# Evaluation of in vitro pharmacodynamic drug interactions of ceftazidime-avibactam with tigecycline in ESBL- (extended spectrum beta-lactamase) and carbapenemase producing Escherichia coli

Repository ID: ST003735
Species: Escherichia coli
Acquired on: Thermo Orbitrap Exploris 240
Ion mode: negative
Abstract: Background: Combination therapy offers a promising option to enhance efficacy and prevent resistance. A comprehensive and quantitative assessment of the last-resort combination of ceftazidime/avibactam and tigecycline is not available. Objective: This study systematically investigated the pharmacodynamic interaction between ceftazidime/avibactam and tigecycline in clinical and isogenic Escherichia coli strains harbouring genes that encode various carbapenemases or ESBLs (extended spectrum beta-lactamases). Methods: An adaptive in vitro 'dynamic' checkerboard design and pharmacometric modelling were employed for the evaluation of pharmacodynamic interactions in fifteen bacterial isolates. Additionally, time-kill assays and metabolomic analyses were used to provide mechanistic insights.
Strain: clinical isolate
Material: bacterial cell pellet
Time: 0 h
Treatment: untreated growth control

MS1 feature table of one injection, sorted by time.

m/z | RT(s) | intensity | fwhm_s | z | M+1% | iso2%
286.1775 | 565 | 1.4e5 | 7 | - | - | -
251.0593 | 566 | 7.3e4 | 16 | - | - | -
158.9393 | 566 | 2.8e5 | 24 | - | - | -
129.9760 | 567 | 1.5e5 | 16 | - | - | -
61.0181 | 568 | 2.1e6 | 10 | - | - | -
156.9910 | 568 | 9.2e5 | 6 | - | - | -
73.0296 | 568 | 3.4e5 | 6 | 1 | 5 | -
169.0556 | 568 | 7.3e4 | 9 | - | - | -
140.9944 | 572 | 1.5e5 | 4 | - | - | -
61.0181 | 573 | 2.1e6 | 3 | - | - | -
73.0296 | 574 | 3.6e5 | 9 | - | - | -
168.0028 | 574 | 7.3e4 | 27 | - | - | -
61.0181 | 575 | 2.1e6 | 3 | - | - | -
156.9910 | 575 | 9.5e5 | 6 | - | - | -
201.0257 | 575 | 9.2e5 | 141 | - | - | -
111.0201 | 575 | 1.4e5 | 161 | - | - | -
140.9946 | 575 | 1.2e5 | 4 | - | - | -
91.0302 | 575 | 7.1e4 | 100 | - | - | -
217.0032 | 577 | 8.4e5 | 144 | - | - | -
61.0181 | 578 | 2.1e6 | 8 | - | - | -
141.0134 | 578 | 1.8e5 | 6 | - | - | -
162.9401 | 579 | 7.2e4 | 26 | - | - | -
61.0182 | 580 | 1.9e6 | 3 | - | - | -
73.0296 | 580 | 4.1e5 | 6 | - | - | -
119.9471 | 580 | 2.2e5 | 39 | - | - | -
202.0264 | 580 | 1.3e5 | 132 | - | - | -
141.0209 | 581 | 1.4e5 | 9 | - | - | -
141.0410 | 581 | 7.6e4 | 7 | - | - | -
140.9945 | 582 | 9.7e4 | 3 | - | - | -
121.9442 | 582 | 7.5e4 | 38 | - | - | -
156.9910 | 582 | 8.6e5 | 6 | - | - | -
132.8680 | 582 | 2.7e5 | 21 | - | - | -
77.0286 | 584 | 7.4e5 | 3 | - | - | -
83.0252 | 586 | 5.0e5 | 19 | - | - | -
73.0296 | 586 | 3.5e5 | 8 | - | - | -
148.9704 | 586 | 7.2e4 | 25 | - | - | -
162.0063 | 587 | 1.5e5 | 6 | - | - | -
77.0286 | 587 | 1.8e6 | 6 | - | - | -
127.0014 | 587 | 8.0e5 | 8 | - | - | -
159.0317 | 587 | 3.5e5 | 7 | - | - | -
172.9581 | 587 | 2.6e5 | 59 | - | - | -
455.0978 | 587 | 7.7e4 | 8 | 1 | 31 | -
74.0248 | 588 | 3.3e5 | 4 | 1 | 4 | 5
388.0744 | 588 | 9.6e4 | 15 | 1 | 13 | -
77.0286 | 588 | 1.8e6 | 6 | - | - | -
155.0019 | 588 | 2.7e5 | 16 | 1 | 5 | -
320.0478 | 589 | 1.4e5 | 15 | - | - | -
293.0287 | 590 | 1.1e5 | 15 | - | - | -
73.0296 | 591 | 3.8e5 | 7 | - | - | -
61.0182 | 592 | 2.1e6 | 11 | - | - | -
230.0396 | 593 | 1.5e6 | 6 | 1 | 5 | -
227.0652 | 593 | 6.5e5 | 6 | 1 | 7 | -
179.0563 | 593 | 3.1e5 | 11 | 1 | 7 | -
250.9817 | 593 | 1.3e5 | 38 | - | - | -
309.0683 | 593 | 1.3e5 | 7 | 1 | 10 | -
313.1132 | 593 | 1.2e5 | 5 | 1 | 16 | -
203.0206 | 593 | 9.5e4 | 6 | - | - | -
391.0718 | 594 | 8.1e4 | 8 | - | - | -
127.0515 | 594 | 7.2e4 | 6 | - | - | -
61.0181 | 594 | 2.0e6 | 5 | - | - | -
180.9237 | 594 | 1.0e5 | 55 | - | - | -
146.9637 | 596 | 7.4e4 | 5 | - | - | -
61.0181 | 597 | 2.0e6 | 4 | - | - | -
127.0014 | 597 | 7.4e5 | 25 | - | - | -
125.0433 | 599 | 3.4e5 | 4 | 1 | 5 | -
156.9910 | 600 | 8.3e5 | 32 | - | - | -
130.9923 | 600 | 1.6e5 | 7 | - | - | -
203.0232 | 600 | 1.2e5 | 94 | - | - | -
284.1365 | 600 | 1.0e5 | 6 | 1 | 18 | -
77.0285 | 601 | 2.4e5 | 4 | - | - | -
134.8650 | 601 | 1.4e5 | 79 | - | - | -
132.8680 | 602 | 2.9e5 | 48 | - | - | -
232.9248 | 602 | 8.1e4 | 106 | - | - | -
242.0856 | 603 | 1.2e5 | 44 | - | - | -
102.0561 | 603 | 9.0e4 | 10 | - | - | -
146.9645 | 603 | 8.1e4 | 3 | - | - | -
108.0425 | 604 | 1.1e5 | 2 | - | - | -
235.9738 | 604 | 1.3e5 | 134 | - | - | -
73.0295 | 605 | 3.7e5 | 9 | - | - | -
784.1491 | 607 | 9.0e4 | 7 | 1 | 32 | -
278.0006 | 607 | 8.5e4 | 35 | - | - | -
251.0774 | 608 | 2.1e5 | 4 | 1 | 9 | -
159.0791 | 608 | 8.3e4 | 13 | - | - | -
245.0600 | 609 | 4.7e5 | 24 | - | - | -
154.0623 | 609 | 1.7e5 | 18 | 1 | 8 | -
282.0077 | 609 | 9.1e4 | 7 | - | - | -
160.0824 | 609 | 2.2e6 | 20 | - | - | -
61.0181 | 609 | 2.1e6 | 13 | - | - | -
239.0741 | 609 | 9.1e5 | 6 | - | - | -
190.0456 | 609 | 7.1e5 | 9 | 1 | 3 | -
166.0012 | 609 | 1.8e5 | 9 | - | - | -
107.0392 | 609 | 1.1e5 | 6 | - | - | -
77.0285 | 610 | 5.8e5 | 8 | - | - | -
291.1141 | 610 | 1.9e5 | 8 | - | - | -
272.0486 | 610 | 8.4e4 | 9 | - | - | -
61.0182 | 611 | 2.0e6 | 3 | - | - | -
73.0295 | 612 | 3.9e5 | 6 | - | - | -
61.0181 | 613 | 2.1e6 | 4 | - | - | -
259.1299 | 614 | 8.5e4 | 6 | 1 | 13 | -
61.0181 | 616 | 2.0e6 | 3 | - | - | -
